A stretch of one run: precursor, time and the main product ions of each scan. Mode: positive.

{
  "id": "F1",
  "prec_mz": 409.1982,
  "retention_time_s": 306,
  "productMz": [355.2979, 384.1784, 305.2381, 333.2556, 239.1608, 245.1753, 183.0948, 228.1031, 318.1154, 390.2226, 390.2681, 392.7086],
  "y": [100, 96, 92, 92, 88, 88, 83, 83, 83, 83, 79, 79]
}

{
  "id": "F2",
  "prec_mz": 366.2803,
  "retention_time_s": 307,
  "productMz": [324.0684, 113.9744, 243.1033, 135.0787, 226.0628, 348.1391, 97.9688, 163.0499],
  "y": [100, 96, 88, 84, 84, 84, 80, 76]
}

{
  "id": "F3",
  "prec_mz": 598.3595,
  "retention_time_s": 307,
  "productMz": [596.3470, 237.1359, 595.3423, 125.0953, 583.3111, 138.0362, 182.1143, 147.1178, 201.0269, 375.2217, 531.1927, 245.1317, 132.1166, 210.0333, 105.0710, 229.0851, 462.2647, 553.2793, 115.0723, 255.8167, 336.1946, 370.0368, 428.2602, 216.1327, 365.1368, 578.3181],
  "y": [100, 82, 60, 56, 51, 47, 46, 42, 42, 42, 42, 40, 39, 39, 37, 37, 37, 37, 35, 33, 33, 33, 33, 32, 25, 23]
}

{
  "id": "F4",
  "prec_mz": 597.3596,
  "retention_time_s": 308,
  "productMz": [595.3422, 357.2357, 89.9422, 281.1343, 321.9459, 227.1339, 171.1056, 262.1483, 534.2947, 569.2793, 111.0809, 131.0903, 265.1293, 369.2264, 463.2312, 126.1034, 168.0894, 416.2209, 565.2990, 105.0690, 279.2076, 313.2372, 570.3044, 595.4207, 177.1104, 294.2104, 301.1703, 351.2211, 353.0790, 409.2253, 151.0748, 211.1353, 214.1213, 242.1401, 394.2664, 437.1183],
  "y": [100, 58, 47, 47, 44, 42, 41, 41, 41, 41, 39, 39, 39, 39, 39, 37, 37, 37, 37, 36, 36, 36, 36, 36, 34, 34, 34, 34, 34, 34, 32, 32, 32, 32, 32, 32]
}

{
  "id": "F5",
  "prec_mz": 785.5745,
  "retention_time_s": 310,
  "productMz": [268.2632, 371.3260, 372.3295, 269.2658, 211.2066, 373.3351, 270.2684, 437.1953],
  "y": [100, 61, 14, 12, 3, 2, 2, 2]
}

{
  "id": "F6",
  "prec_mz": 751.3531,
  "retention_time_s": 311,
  "productMz": [437.1929, 438.1964, 415.2105, 135.0809, 337.1108, 439.2000, 201.1254, 105.0689, 209.1149, 317.7003, 417.2169, 163.0726, 309.8575, 352.1864, 120.0930, 335.2273, 107.0920, 153.0875, 217.1252, 223.1129, 291.1490, 449.9300, 584.8528, 111.0431, 197.1276, 604.7076, 151.0648, 181.0933, 213.1128, 277.1812, 355.1926, 578.3034, 714.3839, 321.2284, 416.2209, 515.2935],
  "y": [100, 18, 13, 12, 11, 7, 6, 6, 6, 6, 6, 5, 5, 5, 5, 5, 5, 5, 5, 5, 5, 5, 5, 5, 5, 5, 4, 4, 4, 4, 4, 4, 4, 4, 4, 4]
}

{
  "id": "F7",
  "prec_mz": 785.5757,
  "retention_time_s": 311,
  "productMz": [371.3266, 268.2634, 372.3308, 269.2671, 373.3317, 437.1882],
  "y": [100, 97, 29, 17, 4, 4]
}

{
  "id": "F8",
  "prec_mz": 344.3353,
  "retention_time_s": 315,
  "productMz": [308.2944, 163.0743, 309.2993, 278.2876, 164.0782, 105.0331, 326.3052, 327.3071, 225.2208, 91.0562, 109.1054, 325.2004, 327.2077, 247.2499, 96.0108, 120.0864, 139.1105, 309.2423, 321.1403, 163.1540, 232.1173, 282.1654, 289.2764, 292.2748, 308.2013, 326.2697, 129.0225, 179.0871, 265.2543, 278.8921, 342.3910, 240.2275, 290.2897, 291.1991, 291.2793],
  "y": [100, 84, 51, 22, 20, 19, 18, 14, 12, 10, 10, 9, 9, 9, 9, 9, 9, 9, 9, 8, 8, 8, 8, 8, 8, 8, 7, 7, 7, 7, 7, 7, 7, 7, 5]
}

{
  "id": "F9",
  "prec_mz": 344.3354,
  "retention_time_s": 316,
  "productMz": [163.0748, 308.2970, 105.0358, 130.0497, 292.2733, 282.2756, 125.1341, 342.3247, 90.9481, 118.9800, 273.1875, 137.1058, 141.1344, 259.9160, 291.2801, 342.2764, 133.1014, 189.0885, 219.2075, 291.1934, 339.1429, 106.0413, 109.1002, 129.0661, 214.2116, 215.1816, 249.1417, 268.1374, 278.2818, 279.2873, 316.1434, 240.2368, 225.2203, 164.0795, 197.1944, 326.3106],
  "y": [100, 55, 38, 22, 17, 14, 11, 10, 10, 10, 10, 9, 9, 9, 9, 9, 9, 9, 9, 9, 8, 8, 8, 8, 8, 8, 8, 8, 8, 8, 8, 7, 7, 6, 6, 6]
}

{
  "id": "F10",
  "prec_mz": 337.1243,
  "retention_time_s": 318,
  "productMz": [335.2214, 335.1868, 225.9703, 259.2096, 188.1548, 265.9899, 111.0830, 137.0058, 137.1315, 150.9820, 227.0685, 98.0495, 257.1031],
  "y": [100, 24, 17, 17, 14, 14, 14, 14, 14, 14, 14, 13, 13]
}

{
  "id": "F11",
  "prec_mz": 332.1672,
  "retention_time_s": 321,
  "productMz": [149.0596, 105.0336, 150.0628, 106.0343, 155.1056, 131.0902, 259.2015, 295.2316],
  "y": [100, 29, 15, 5, 3, 2, 2, 2]
}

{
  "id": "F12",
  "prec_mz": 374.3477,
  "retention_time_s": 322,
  "productMz": [255.2315, 357.2795, 256.2353, 149.0596, 339.2725, 195.1340, 221.1580, 268.0883, 275.1724, 359.2762, 102.1267, 121.0993, 105.0357, 119.0888, 120.0885, 150.0647, 222.1282, 275.1996, 321.2683, 372.3117, 137.0940, 157.1210, 273.1216, 301.2254, 339.2232, 358.2851, 169.0966, 215.1832, 263.1922, 147.1141, 203.1764, 175.1485],
  "y": [100, 48, 28, 17, 12, 11, 8, 8, 8, 8, 7, 7, 7, 7, 7, 7, 7, 7, 7, 7, 6, 6, 6, 6, 6, 6, 6, 6, 6, 6, 6, 5]
}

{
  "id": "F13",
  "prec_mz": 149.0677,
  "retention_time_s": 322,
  "productMz": [105.0331, 106.0350, 143.0016],
  "y": [100, 31, 9]
}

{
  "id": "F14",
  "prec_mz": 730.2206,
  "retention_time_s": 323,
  "productMz": [434.0761, 416.0652, 149.0605, 337.1052, 417.0669, 435.0789, 160.9878, 413.2762, 197.0128, 436.0747, 105.0335, 416.2458, 438.0579, 414.2773, 418.0694, 338.1177, 177.1155, 190.1176, 138.0909, 166.0822, 296.1948, 435.2744, 699.3984, 215.0257, 223.0061, 369.6770, 381.8124, 484.7812, 576.3162, 179.0030, 334.0978, 371.0736, 469.9431, 569.7865, 575.9965, 728.3634],
  "y": [100, 78, 59, 58, 31, 22, 22, 20, 19, 16, 16, 16, 12, 12, 12, 10, 10, 10, 9, 9, 9, 9, 9, 9, 9, 9, 9, 9, 9, 9, 9, 9, 9, 9, 9, 9]
}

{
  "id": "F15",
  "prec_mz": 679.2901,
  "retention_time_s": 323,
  "productMz": [365.1356, 337.1049, 366.1401, 338.1068, 367.1381, 197.0104, 155.0965, 156.0760, 398.4856, 241.0707, 278.0856, 291.1626, 465.7031, 677.4039, 212.1243, 240.0016, 303.1677, 365.1991, 416.1800, 518.7111, 289.1767, 334.0869, 362.3097, 520.7870, 551.3023, 582.5521, 255.1014, 408.0555, 504.2556, 198.1338, 239.1606, 259.8228, 296.1811, 298.8663, 501.5181, 504.6708],
  "y": [100, 42, 36, 12, 11, 11, 9, 9, 9, 8, 8, 8, 8, 8, 8, 8, 8, 8, 8, 8, 7, 7, 7, 7, 7, 7, 7, 7, 7, 7, 7, 7, 7, 7, 7, 7]
}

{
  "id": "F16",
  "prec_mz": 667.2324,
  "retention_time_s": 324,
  "productMz": [353.0787, 354.0836, 355.0759, 105.0322, 337.1057, 665.2927, 291.1626, 256.1472, 312.6742, 352.0522, 365.1193, 149.0969, 284.1758, 294.1829, 505.2472, 149.0562, 212.1330, 217.1194, 279.1276, 307.1861, 329.1667, 356.0835, 369.1803, 435.2785, 458.5273, 511.2308, 283.0207, 355.1702, 386.2149, 621.3652, 196.1268, 245.1159, 413.1921, 143.1015, 186.1011, 211.1149],
  "y": [100, 38, 15, 8, 7, 5, 5, 5, 5, 5, 5, 4, 4, 4, 4, 4, 4, 4, 4, 4, 4, 4, 4, 4, 4, 4, 4, 4, 4, 4, 4, 4, 4, 4, 4, 4]
}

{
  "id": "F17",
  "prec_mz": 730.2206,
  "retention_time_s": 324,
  "productMz": [434.0750, 416.0641, 149.0617, 105.0340, 337.1010, 179.0063, 417.0659, 285.0580, 435.0794, 197.0175, 309.0392, 103.0772, 238.0342, 271.2028, 320.1538, 329.2352, 576.7507, 714.1023, 727.3926, 160.9934, 299.1276, 413.2661, 417.2549, 574.8376, 646.2704, 119.0860, 149.0945, 150.0622, 319.3148, 320.1004, 338.1158, 557.3501, 577.3094, 578.2509, 695.4186, 215.0225],
  "y": [100, 61, 33, 20, 20, 16, 14, 13, 13, 12, 12, 8, 8, 8, 8, 8, 8, 8, 8, 7, 7, 7, 7, 7, 7, 7, 7, 7, 7, 7, 7, 7, 7, 7, 7, 7]
}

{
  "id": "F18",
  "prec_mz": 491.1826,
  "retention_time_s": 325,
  "productMz": [334.0956, 105.0334, 335.0977, 149.0575, 371.0781, 267.0589, 389.0871, 285.0599, 476.0980, 393.7689, 179.1002, 475.1025, 439.3655, 489.3224, 177.0441, 249.1132, 392.2869, 103.0388, 266.9924, 289.2118, 352.2163, 160.9898, 217.0959, 327.1750, 96.0906, 185.0882, 249.0473, 290.2101, 336.0777, 488.3398, 197.0152],
  "y": [100, 39, 20, 18, 14, 12, 11, 10, 10, 10, 9, 9, 8, 8, 8, 8, 8, 7, 7, 7, 7, 7, 7, 7, 6, 6, 6, 6, 6, 6, 5]
}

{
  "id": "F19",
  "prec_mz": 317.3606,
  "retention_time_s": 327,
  "productMz": [149.0603, 105.0331, 150.0625, 139.0541, 119.0190, 119.0819, 107.0365, 177.0945, 139.1104, 165.1586, 151.1163, 181.1549, 216.0954, 221.2284, 299.2068, 135.9906, 111.1132, 113.9765, 151.0682, 155.1089, 218.1313, 245.1378, 291.0067, 106.0330, 142.9755, 155.0866, 205.0866, 232.1717, 250.9020, 263.2471],
  "y": [100, 21, 21, 4, 4, 4, 4, 4, 4, 4, 3, 3, 3, 3, 3, 3, 3, 3, 3, 3, 3, 3, 3, 3, 3, 3, 3, 3, 3, 3]
}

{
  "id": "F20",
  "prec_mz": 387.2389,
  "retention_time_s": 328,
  "productMz": [191.1066, 237.1494, 192.1102, 173.0958, 135.0803, 147.0825, 133.0632, 369.2792, 371.1850, 145.0613, 174.0964, 136.0847, 371.2448, 105.0690, 107.0473, 159.0784, 369.2075, 175.1069, 238.1516, 131.0471, 158.0729, 201.1482, 117.0691, 227.1232, 370.2795, 134.0716, 347.1011, 121.0622, 153.1713, 346.2497, 160.0881, 385.3462, 108.0530, 133.1011, 136.1066, 293.0759],
  "y": [100, 55, 33, 21, 18, 13, 11, 11, 11, 11, 11, 10, 9, 8, 8, 8, 8, 7, 7, 7, 7, 7, 6, 6, 6, 6, 6, 5, 5, 5, 5, 5, 5, 5, 5, 5]
}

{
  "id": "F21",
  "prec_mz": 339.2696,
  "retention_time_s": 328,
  "productMz": [337.1056, 141.9558, 193.1203, 123.0059, 171.0537, 212.0881, 215.0591, 197.0887, 89.0788, 123.0809, 135.1156, 185.0423, 323.2600, 97.9746, 161.1312, 201.0156, 323.2196, 337.2346],
  "y": [100, 6, 4, 4, 4, 4, 4, 4, 4, 4, 4, 4, 4, 3, 3, 3, 3, 2]
}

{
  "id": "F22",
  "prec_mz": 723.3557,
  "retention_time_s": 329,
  "productMz": [337.1053, 338.1073, 339.2490, 409.1976, 137.1360, 721.4744, 146.0971, 260.1679, 407.2770, 546.7236, 340.2475, 383.7498, 260.9233, 440.8423, 597.3726, 645.3080, 158.1320, 262.0614, 265.1635, 293.1985, 247.1779, 285.1837, 338.1915, 359.9147, 580.6921, 688.4688, 245.1130, 249.1667, 689.3768, 707.4191, 286.1905, 333.1721, 339.1148, 125.0874, 145.0967, 157.0992],
  "y": [100, 21, 12, 7, 6, 6, 6, 6, 6, 6, 5, 5, 5, 5, 5, 5, 5, 5, 5, 5, 5, 5, 5, 5, 5, 5, 4, 4, 4, 4, 4, 4, 4, 4, 4, 4]
}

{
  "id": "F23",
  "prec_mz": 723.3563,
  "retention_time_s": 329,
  "productMz": [337.1054, 338.1048, 409.1907, 645.3051, 414.2679, 102.0684, 630.9621, 269.1474, 115.0530, 337.1832, 142.0681, 216.8617, 409.2895, 117.0706, 129.0698, 158.0994, 413.2003, 610.3236, 133.0849, 145.1066, 183.1136, 387.1924, 408.2805, 609.4496, 219.1043, 431.2397, 459.2694, 485.2936, 543.2794, 701.4664, 286.1954, 691.3807, 646.3232, 721.3704],
  "y": [100, 31, 11, 10, 9, 8, 8, 8, 7, 7, 7, 7, 7, 7, 7, 7, 7, 7, 7, 7, 7, 7, 7, 7, 6, 6, 6, 6, 6, 6, 6, 6, 6, 5]
}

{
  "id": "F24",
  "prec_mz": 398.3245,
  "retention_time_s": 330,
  "productMz": [381.2758, 159.0753, 382.2765, 205.1956, 223.2060, 160.0782, 205.2261, 241.2190, 383.2759, 113.0686, 193.1147, 286.1366, 158.0894, 320.2820, 384.2444, 130.0951, 209.1437, 224.2013, 350.8186, 107.0838, 176.1538, 319.1586, 391.3819, 179.1801, 217.1488, 261.1385, 284.1257, 355.2303, 123.1150, 127.1100, 191.1444, 233.0692, 265.1828, 378.2159, 381.1280, 363.2717],
  "y": [100, 59, 36, 10, 9, 9, 9, 8, 8, 8, 8, 8, 7, 7, 7, 7, 7, 7, 7, 6, 6, 6, 6, 6, 6, 6, 6, 6, 6, 6, 6, 6, 6, 6, 5, 4]
}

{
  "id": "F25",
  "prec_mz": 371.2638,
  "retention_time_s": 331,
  "productMz": [127.1097, 171.1009, 227.1277, 189.1121, 193.9972, 225.1849, 125.0941, 130.0529, 245.0228, 245.9978, 126.0967, 361.2059, 175.0211, 268.2651, 369.2168, 153.0853, 309.2422, 333.1468, 349.6803, 369.1768, 369.2751, 107.0962, 148.0792, 172.1059, 199.9881, 208.0097, 228.1272, 235.1775, 249.1762, 109.1008, 369.3532, 159.0780],
  "y": [100, 86, 59, 43, 43, 43, 38, 38, 38, 38, 36, 36, 35, 35, 33, 32, 32, 32, 32, 32, 32, 30, 30, 30, 30, 30, 30, 30, 30, 27, 27, 22]
}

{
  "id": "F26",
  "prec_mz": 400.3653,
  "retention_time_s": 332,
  "productMz": [281.2465, 282.2508, 381.2708, 382.2771, 283.2500, 211.9331, 121.1016, 227.0203, 136.1204, 167.1087, 397.8312, 229.9398, 304.8595, 390.1949, 199.8559, 209.1150, 275.1989, 120.0983, 319.2226, 219.2132, 96.0887, 201.1218, 205.2090, 279.2207, 280.7277, 300.1705, 363.2111, 365.2753, 380.1439, 383.2863, 113.9588],
  "y": [100, 20, 10, 4, 4, 4, 3, 3, 3, 3, 3, 3, 3, 3, 3, 3, 3, 2, 2, 2, 2, 2, 2, 2, 2, 2, 2, 2, 2, 2, 2]
}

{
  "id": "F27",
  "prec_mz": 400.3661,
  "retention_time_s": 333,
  "productMz": [281.2466, 282.2494, 201.1178, 229.9412, 109.1011, 163.0776, 293.1267, 113.9626, 120.1015, 236.2303, 335.2726, 136.0856, 380.1243, 123.0852, 157.1309, 188.9297, 246.1660, 328.2078, 346.2420, 380.3026, 397.3552, 130.9640, 195.1034, 244.1612, 300.1531, 361.1979, 193.9184, 129.0651, 211.9286, 398.1260],
  "y": [100, 21, 10, 9, 7, 7, 7, 6, 6, 6, 6, 6, 6, 6, 6, 6, 6, 6, 6, 6, 6, 5, 5, 5, 5, 5, 5, 5, 4, 4]
}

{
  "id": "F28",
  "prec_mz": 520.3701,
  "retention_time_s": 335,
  "productMz": [184.0730, 185.0732, 337.2719, 125.1016, 136.9243, 253.1937, 157.0962, 244.1460, 505.3219, 117.0707, 338.2732, 463.2099, 146.0587, 197.0915, 333.1359, 400.2421, 209.1439, 315.1226, 502.3304, 163.0733, 263.2328],
  "y": [100, 12, 12, 9, 8, 8, 8, 8, 8, 8, 8, 8, 7, 7, 7, 7, 7, 7, 6, 5, 5]
}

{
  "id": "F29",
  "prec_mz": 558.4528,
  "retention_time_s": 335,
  "productMz": [541.3914, 215.2001, 542.3925, 133.0859, 177.1130, 259.2263, 415.2435, 543.4032, 321.2614, 526.3147, 339.8609, 162.0967, 258.1560, 299.2689, 95.0838, 283.1749, 541.4534, 117.0900, 134.0926, 175.1158, 285.1757, 89.0601, 120.9682, 143.1064, 265.1654, 299.1451, 313.1739, 494.2919, 125.0941, 150.0989, 154.0732, 241.1296, 277.2311, 349.1265, 353.2138, 498.3801],
  "y": [100, 43, 43, 32, 31, 31, 31, 22, 19, 16, 15, 14, 14, 14, 13, 13, 13, 12, 12, 12, 12, 12, 12, 12, 12, 12, 12, 12, 11, 11, 11, 11, 11, 11, 11, 11]
}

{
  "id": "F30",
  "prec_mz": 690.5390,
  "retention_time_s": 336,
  "productMz": [674.4870, 133.0847, 673.4780, 379.2541, 171.1722, 175.1132, 223.0271, 178.1146, 143.1040, 187.0708, 248.1353, 259.2197, 267.0089, 349.2900, 567.4356, 411.2711, 437.1725, 559.7375, 141.1155, 417.2478, 213.1189, 258.1528, 303.2580, 367.2578, 611.2036, 215.1957, 327.1990, 629.4262, 309.1993, 673.3794, 547.3267, 609.2036],
  "y": [100, 86, 86, 48, 45, 39, 35, 32, 31, 31, 31, 31, 31, 31, 31, 30, 30, 30, 28, 28, 27, 27, 27, 27, 27, 25, 24, 23, 21, 21, 18, 18]
}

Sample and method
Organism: Homo sapiens
Instrument: maXis
Study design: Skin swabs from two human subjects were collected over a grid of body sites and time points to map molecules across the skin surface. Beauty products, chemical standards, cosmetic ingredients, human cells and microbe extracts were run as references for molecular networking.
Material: skin swab
Title: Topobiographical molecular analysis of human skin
